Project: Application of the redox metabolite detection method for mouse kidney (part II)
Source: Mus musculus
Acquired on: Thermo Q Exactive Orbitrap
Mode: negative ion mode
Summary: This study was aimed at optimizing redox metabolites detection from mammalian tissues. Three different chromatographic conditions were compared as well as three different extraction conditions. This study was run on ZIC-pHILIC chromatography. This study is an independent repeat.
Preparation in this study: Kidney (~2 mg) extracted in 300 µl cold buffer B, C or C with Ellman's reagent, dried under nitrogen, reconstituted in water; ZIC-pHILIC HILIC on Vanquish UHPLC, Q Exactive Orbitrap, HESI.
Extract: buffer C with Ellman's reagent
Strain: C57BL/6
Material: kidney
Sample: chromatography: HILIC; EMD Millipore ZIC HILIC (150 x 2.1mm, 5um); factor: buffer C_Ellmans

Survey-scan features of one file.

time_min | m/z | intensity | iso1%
20.57 | 650.600 | 1.3e5 | 28
20.59 | 292.828 | 9.9e5 | -
20.59 | 156.914 | 5.4e5 | -
20.59 | 298.862 | 1.9e5 | -
20.59 | 474.730 | 1.9e5 | -
20.62 | 374.774 | 6.9e5 | -
20.62 | 512.685 | 3.5e5 | 6
20.62 | 260.905 | 3.3e5 | -
20.62 | 438.772 | 1.3e5 | -
20.62 | 218.914 | 1.2e5 | -
20.62 | 614.642 | 1.1e5 | -
20.62 | 232.905 | 1.1e5 | -
20.62 | 536.729 | 9.3e4 | -
20.64 | 338.816 | 2.2e5 | 9
20.64 | 237.864 | 1.2e5 | -
20.64 | 398.818 | 8.4e4 | -
20.67 | 166.054 | 8.1e4 | -
20.67 | 750.558 | 7.8e4 | -
20.69 | 162.947 | 4.9e5 | -
20.69 | 162.953 | 9.6e4 | -
20.72 | 91.022 | 8.3e5 | -
20.72 | 100.986 | 6.9e5 | -
20.72 | 134.970 | 1.1e5 | -
20.82 | 138.941 | 6.1e5 | -
20.84 | 94.993 | 7.0e5 | -
20.87 | 116.928 | 4.3e5 | -
